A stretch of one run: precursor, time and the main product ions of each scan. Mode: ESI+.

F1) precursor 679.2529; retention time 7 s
[337.1049] 4932 / [338.1076] 1205 / [365.1366] 10000 / [366.1397] 2489

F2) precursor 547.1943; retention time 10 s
[233.0783] 1421 / [337.1045] 10000 / [338.1068] 1792

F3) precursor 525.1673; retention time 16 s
[85.0283] 1210 / [91.0397] 2471 / [97.0286] 1221 / [127.0398] 1963 / [136.0755] 889 / [145.0505] 2371 / [165.0526] 1046 / [174.0450] 2172 / [182.0810] 1743 / [183.0502] 7495 / [184.0489] 1249 / [184.0737] 1110 / [192.0562] 4312 / [245.0514] 3188 / [246.0550] 1143 / [255.0728] 4492 / [256.0710] 1086 / [257.0483] 940 / [263.0617] 4392 / [264.0762] 5103 / [265.0721] 1720 / [273.0819] 2754 / [287.0624] 964 / [305.0719] 9312 / [306.0747] 1947 / [307.0699] 1205 / [336.0991] 1875 / [337.0973] 977 / [345.1030] 4241 / [346.1041] 1261 / [347.0859] 1968 / [354.1089] 10000 / [355.1077] 1692 / [365.0957] 6064 / [366.0968] 1213 / [383.1024] 2825

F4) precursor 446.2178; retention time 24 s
[86.0972] 5288 / [87.0985] 372 / [132.1022] 10000 / [133.1044] 695 / [149.0593] 2059 / [191.0386] 318 / [200.0442] 606 / [233.0802] 1162 / [276.9991] 315 / [281.0725] 315 / [337.1036] 671

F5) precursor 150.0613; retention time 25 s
[77.0394] 2095 / [95.0490] 3501 / [105.0348] 10000 / [106.0364] 480 / [150.0628] 367

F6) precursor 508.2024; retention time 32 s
[120.0813] 9688 / [121.0837] 1415 / [131.0505] 638 / [149.0611] 1108 / [163.0714] 549 / [166.0870] 10000 / [167.0882] 665 / [337.1047] 4412 / [348.0974] 433 / [365.1055] 1024

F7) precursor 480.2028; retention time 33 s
[120.0810] 9702 / [121.0837] 1530 / [131.0467] 559 / [149.0597] 1639 / [166.0865] 10000 / [167.0927] 1567 / [191.0424] 501 / [337.1027] 2460

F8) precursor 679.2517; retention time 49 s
[337.1057] 5498 / [338.1086] 964 / [365.1362] 10000 / [366.1399] 2008

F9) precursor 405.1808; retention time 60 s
[181.0548] 492 / [191.0616] 315 / [199.0647] 3867 / [200.0702] 343 / [217.0752] 10000 / [218.0799] 912 / [227.0594] 536 / [235.0859] 3843 / [236.0884] 444 / [240.0925] 311 / [245.0702] 6816 / [246.0740] 693 / [263.0808] 4895 / [264.0844] 532 / [341.1622] 514

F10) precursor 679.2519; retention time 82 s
[337.1060] 5269 / [338.1094] 1062 / [365.1372] 10000 / [366.1403] 2355

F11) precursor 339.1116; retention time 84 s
[105.0334] 4304 / [120.0823] 1582 / [163.0753] 2345 / [215.0231] 450 / [253.0171] 472 / [337.1060] 10000 / [339.1128] 615

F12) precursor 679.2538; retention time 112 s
[337.1072] 4917 / [338.1101] 892 / [365.1374] 10000 / [366.1413] 2842

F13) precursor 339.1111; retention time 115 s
[105.0343] 3604 / [163.0762] 1952 / [217.0404] 374 / [235.0512] 378 / [337.1071] 10000 / [339.1148] 506

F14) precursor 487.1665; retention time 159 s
[209.0802] 3853 / [210.0855] 410 / [301.0756] 10000 / [302.0760] 1543 / [303.0717] 408

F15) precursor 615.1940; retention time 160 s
[301.0756] 1366 / [337.1074] 10000 / [338.1110] 1914

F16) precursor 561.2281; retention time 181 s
[213.0469] 995 / [231.0564] 4468 / [232.0586] 347 / [249.0678] 8628 / [250.0712] 783 / [337.1085] 1570 / [387.1375] 10000 / [388.1410] 1641 / [389.1433] 501 / [405.1476] 396

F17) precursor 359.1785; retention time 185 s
[105.0348] 3284 / [163.0782] 3596 / [164.0804] 429 / [181.0545] 645 / [199.0667] 2316 / [215.0623] 1158 / [217.0775] 8223 / [218.0830] 698 / [233.0718] 1761 / [235.0882] 10000 / [236.0906] 749

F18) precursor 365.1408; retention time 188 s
[84.0462] 1020 / [86.0973] 1467 / [130.0523] 522 / [138.0687] 487 / [197.0171] 522 / [198.1268] 550 / [199.1842] 1782 / [215.0273] 671 / [349.2051] 470 / [365.1415] 10000

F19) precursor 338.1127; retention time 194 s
[120.0824] 3049 / [135.0785] 2710 / [136.0650] 7219 / [137.0610] 2879 / [148.0631] 4812 / [151.0744] 2915 / [197.0173] 4676 / [215.0239] 5186 / [249.0433] 2915 / [259.0175] 3762 / [267.0620] 3354 / [285.0645] 2643 / [336.1477] 2710 / [338.1135] 10000

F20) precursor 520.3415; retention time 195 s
[84.0475] 825 / [89.0625] 5576 / [103.0408] 1603 / [133.0881] 10000 / [134.0904] 1190 / [177.1156] 4573 / [181.0513] 768 / [219.1022] 1575 / [221.1423] 862 / [229.0789] 740 / [233.0787] 1396 / [239.1563] 712 / [251.1279] 881 / [261.1074] 815 / [265.1034] 1284 / [267.1639] 1809 / [275.0819] 1519 / [279.1573] 1284 / [281.1440] 1031 / [283.1544] 825 / [291.1197] 900 / [293.1401] 1246 / [295.1487] 956 / [305.1387] 740 / [307.1551] 2230 / [337.1083] 2671 / [503.3164] 2849

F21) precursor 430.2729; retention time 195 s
[86.0985] 10000 / [87.1019] 687 / [115.0508] 595 / [127.0805] 478 / [132.1036] 3740 / [137.0641] 626 / [143.1203] 478 / [149.0603] 1367 / [157.1343] 1545 / [167.0731] 717 / [185.1309] 705 / [200.1435] 2722 / [203.1426] 3281 / [228.1371] 5303 / [229.0787] 846 / [229.1436] 1049 / [233.0800] 1263 / [234.0882] 484 / [247.0887] 1104 / [267.0924] 828 / [271.1820] 846 / [275.0852] 870 / [285.1156] 466 / [299.1739] 956 / [303.1093] 552 / [387.1523] 497

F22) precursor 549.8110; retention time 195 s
[86.0989] 417 / [149.0630] 410 / [167.0744] 378 / [181.0515] 362 / [199.1848] 553 / [233.0814] 1700 / [234.0866] 417 / [249.1166] 2063 / [250.1161] 330 / [265.1468] 383 / [267.1627] 413 / [275.0860] 507 / [291.1248] 301 / [307.1573] 1138 / [309.1716] 347 / [323.1526] 422 / [337.1097] 10000 / [338.1125] 2808 / [339.1147] 364 / [365.1417] 607 / [547.1871] 429

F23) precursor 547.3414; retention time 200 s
[87.0450] 361 / [89.0612] 980 / [120.0850] 389 / [127.1129] 467 / [133.0875] 1975 / [149.0645] 328 / [151.0417] 414 / [166.0850] 565 / [177.1146] 942 / [181.0507] 729 / [197.0172] 320 / [202.1068] 311 / [223.1085] 336 / [233.0804] 2361 / [245.0752] 770 / [249.1127] 352 / [263.0859] 1147 / [264.0879] 451 / [267.1606] 4280 / [268.1663] 443 / [283.1325] 410 / [285.1336] 533 / [287.1134] 369 / [301.1014] 2722 / [303.1300] 311 / [305.1406] 664 / [307.1156] 619 / [307.1577] 2192 / [317.1035] 377 / [319.1110] 5518 / [320.1135] 738 / [323.1069] 328 / [337.1107] 10000 / [338.1143] 2463 / [365.1476] 377 / [545.2737] 1259

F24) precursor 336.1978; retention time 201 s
[86.0977] 7251 / [87.1011] 602 / [103.0552] 304 / [105.0365] 1127 / [120.0831] 7554 / [121.0860] 449 / [143.1207] 10000 / [144.1238] 903 / [149.0622] 1207 / [166.0890] 2455 / [171.1145] 572 / [197.0131] 453 / [215.0256] 404

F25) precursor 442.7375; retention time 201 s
[84.0835] 1272 / [86.0987] 1521 / [105.0352] 498 / [120.0826] 10000 / [121.0850] 579 / [127.0907] 308 / [129.1052] 2773 / [137.0640] 429 / [149.0611] 591 / [155.1232] 358 / [166.0897] 5615 / [167.0935] 775 / [177.1058] 1478 / [181.0503] 342 / [184.0759] 485 / [185.0626] 364 / [188.0726] 417 / [197.0146] 311 / [203.0711] 507 / [208.1035] 330 / [215.0263] 349 / [223.1125] 1776 / [226.1194] 588 / [233.0812] 706 / [244.1308] 660 / [254.1149] 619 / [256.0975] 635 / [274.1075] 678 / [276.1742] 404 / [283.1296] 327 / [301.1381] 995 / [315.1643] 395 / [359.1632] 401 / [391.2029] 417 / [402.2057] 576 / [441.2345] 383

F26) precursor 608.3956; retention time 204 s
[87.0458] 412 / [89.0618] 3120 / [131.0735] 330 / [133.0883] 5112 / [134.0925] 381 / [177.1149] 2003 / [221.1423] 398 / [267.1610] 10000 / [268.1651] 1377 / [365.1422] 1382 / [366.1448] 333 / [367.2133] 362 / [591.3689] 770 / [608.3951] 324

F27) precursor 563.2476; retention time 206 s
[245.0737] 1307 / [247.0980] 726 / [263.0852] 2178 / [267.1611] 411 / [301.1010] 3757 / [302.1052] 498 / [319.1118] 10000 / [320.1158] 1575 / [337.1122] 648 / [563.2442] 727

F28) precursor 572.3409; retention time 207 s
[70.0681] 1644 / [149.0608] 1547 / [151.0424] 1150 / [167.0726] 6743 / [181.0526] 3340 / [183.1506] 3872 / [193.0879] 1949 / [211.1552] 1098 / [219.1041] 1085 / [225.0799] 1072 / [249.1134] 955 / [261.1144] 1963 / [263.0858] 1014 / [267.1584] 1891 / [282.1880] 1332 / [285.1362] 2859 / [287.1108] 3113 / [291.1219] 1144 / [301.0989] 994 / [305.1220] 1761 / [307.1211] 2313 / [307.1568] 6313 / [308.1198] 909 / [308.1609] 2430 / [308.1906] 1027 / [309.1341] 1000 / [309.1725] 1703 / [311.1837] 968 / [319.1115] 4192 / [329.1359] 1208 / [337.1110] 10000 / [338.1162] 1261 / [365.1434] 5210 / [365.2141] 1924 / [405.1990] 1163 / [569.3307] 1683

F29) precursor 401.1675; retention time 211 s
[159.0818] 349 / [167.0737] 1642 / [187.0774] 382 / [211.0983] 10000 / [212.1020] 926 / [217.0903] 1138 / [229.0960] 1166 / [231.0882] 481 / [245.0745] 593 / [247.1041] 923 / [249.0968] 690 / [263.0844] 547 / [315.0919] 1036 / [330.1157] 646 / [337.1652] 418 / [343.1230] 327 / [355.1740] 514 / [357.1884] 303 / [368.1296] 313 / [383.1696] 1447 / [399.1967] 308

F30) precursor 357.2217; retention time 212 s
[89.0607] 1154 / [102.0688] 845 / [105.0355] 8447 / [123.1203] 735 / [125.0974] 780 / [133.0881] 2024 / [137.0592] 677 / [139.0542] 742 / [143.0970] 2250 / [156.1057] 638 / [159.0679] 1102 / [161.0657] 774 / [163.0300] 709 / [163.0785] 10000 / [177.0986] 735 / [183.0821] 845 / [189.0446] 825 / [196.0932] 1096 / [202.1091] 1432 / [207.0571] 1334 / [216.1270] 1534 / [218.1027] 999 / [227.0610] 793 / [227.1134] 1012 / [233.0739] 1129 / [240.1156] 1528 / [245.0761] 1650 / [251.0865] 2018 / [252.0856] 696 / [263.0824] 1580 / [277.1004] 2798 / [321.1285] 1328 / [337.1782] 2612 / [355.1789] 1515 / [355.2098] 1495 / [355.2897] 999

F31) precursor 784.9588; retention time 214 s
[70.0665] 1281 / [110.0732] 1699 / [119.0840] 897 / [169.1371] 9736 / [183.1528] 2212 / [197.1329] 6997 / [211.1479] 2612 / [230.1181] 2964 / [252.1144] 1842 / [280.1714] 2146 / [282.1890] 1927 / [298.1828] 5195 / [299.1858] 996 / [315.2088] 1824 / [325.1932] 922 / [339.1724] 901 / [379.1805] 925 / [398.2455] 1348 / [408.2329] 2212 / [411.1770] 1021 / [415.2636] 3154 / [426.2438] 5693 / [427.2469] 1798 / [448.2387] 1421 / [529.3073] 941 / [577.8353] 2600 / [578.3303] 1340 / [599.2867] 2362 / [615.3699] 968 / [666.3663] 917 / [682.9084] 1332 / [683.4056] 1138 / [707.4230] 1530 / [729.4236] 1969 / [730.4233] 1086 / [784.9603] 10000

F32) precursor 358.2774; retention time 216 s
[86.0986] 10000 / [87.1024] 555 / [105.0360] 957 / [132.1040] 525 / [163.0786] 1177 / [199.1846] 4370 / [200.1868] 493 / [227.1800] 515 / [245.1910] 1539

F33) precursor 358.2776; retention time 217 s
[86.0986] 10000 / [87.1010] 746 / [105.0352] 3076 / [107.0513] 667 / [132.1038] 367 / [163.0789] 3716 / [164.0812] 415 / [199.1844] 3425 / [200.1877] 623 / [205.1268] 307 / [227.1810] 417 / [245.1892] 1245

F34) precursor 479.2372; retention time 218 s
[107.0516] 10000 / [108.0551] 1024 / [121.0678] 456 / [131.0501] 377 / [133.0676] 2759 / [134.0694] 321 / [145.0666] 490 / [147.0832] 1169 / [149.0636] 445 / [157.0671] 320 / [161.0998] 569 / [173.0636] 387 / [187.1155] 2720 / [188.1179] 414 / [233.0816] 355 / [269.1059] 349 / [281.1592] 1578

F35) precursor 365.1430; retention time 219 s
[105.0343] 1451 / [109.0698] 1155 / [149.0632] 1991 / [179.0069] 815 / [183.1516] 911 / [215.0284] 943 / [243.1105] 847 / [247.0907] 880 / [257.1083] 837 / [285.0721] 1271 / [301.1028] 1091 / [347.1911] 1705 / [349.1765] 922 / [349.2030] 1176 / [363.1873] 1653 / [365.1454] 10000

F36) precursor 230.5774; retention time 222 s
[77.0417] 698 / [95.0518] 1160 / [105.0366] 10000 / [106.0402] 956 / [149.0637] 5723 / [150.0671] 713 / [160.9954] 1138 / [163.0316] 490 / [179.0061] 2732 / [180.0097] 304 / [181.0422] 345 / [197.0169] 4783 / [198.0206] 309 / [215.0279] 6997 / [216.0323] 625

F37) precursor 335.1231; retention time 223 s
[95.0516] 340 / [105.0362] 8691 / [106.0397] 665 / [145.0209] 854 / [149.0634] 2018 / [160.9954] 955 / [163.0320] 2064 / [179.0059] 2124 / [181.0430] 1541 / [197.0172] 3887 / [198.0201] 352 / [207.0592] 1549 / [215.0282] 6274 / [216.0315] 485 / [225.0703] 1005 / [230.0759] 10000 / [231.0787] 485 / [233.0388] 382 / [249.0500] 731 / [267.0609] 3440 / [268.0641] 442 / [285.0718] 5220 / [286.0753] 594

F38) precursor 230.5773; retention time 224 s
[77.0415] 712 / [95.0521] 992 / [105.0366] 10000 / [106.0402] 848 / [119.0040] 311 / [145.0214] 302 / [149.0636] 5098 / [150.0669] 787 / [160.9953] 1143 / [163.0323] 523 / [179.0062] 2920 / [181.0428] 380 / [197.0173] 4993 / [198.0202] 400 / [215.0280] 8008 / [216.0320] 616

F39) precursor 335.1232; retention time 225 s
[95.0518] 432 / [105.0363] 9932 / [106.0396] 688 / [145.0210] 815 / [149.0636] 2399 / [150.0669] 306 / [160.9954] 970 / [163.0322] 2170 / [179.0063] 2245 / [181.0426] 1753 / [197.0172] 4155 / [198.0203] 326 / [207.0592] 1494 / [215.0282] 6821 / [216.0317] 452 / [225.0700] 1080 / [230.0762] 10000 / [231.0790] 399 / [233.0385] 523 / [249.0497] 589 / [267.0606] 3525 / [268.0647] 429 / [285.0717] 5591 / [286.0750] 710

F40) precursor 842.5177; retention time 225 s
[86.0990] 1610 / [132.1049] 919 / [199.1856] 3586 / [226.0875] 1072 / [227.1810] 6304 / [228.1396] 1799 / [243.1147] 4976 / [258.1145] 1200 / [339.1752] 1006 / [340.2678] 2015 / [341.2269] 1028 / [355.1335] 1098 / [356.2013] 2969 / [371.2013] 2083 / [372.1613] 3127 / [389.2126] 2415 / [454.3134] 2471 / [468.2204] 1990 / [469.2110] 932 / [469.2871] 1420 / [471.3394] 1389 / [485.2479] 2463 / [486.2339] 1942 / [503.2581] 3118 / [504.2603] 944 / [565.3488] 1221 / [582.3745] 2983 / [583.3765] 1043 / [598.3339] 1248 / [599.3222] 1071 / [616.3449] 1996 / [694.3929] 1295 / [711.4203] 2795 / [712.4202] 1526 / [825.4942] 1378 / [842.5181] 10000

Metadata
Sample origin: Homo sapiens
MS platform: maXis
Preparation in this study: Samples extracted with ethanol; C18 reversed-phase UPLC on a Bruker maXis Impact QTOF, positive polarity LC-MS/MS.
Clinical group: healthy late preterm infant
Method: C18 RP-UPLC maXis Impact positive mode
Material: oral cavity swab
Tags: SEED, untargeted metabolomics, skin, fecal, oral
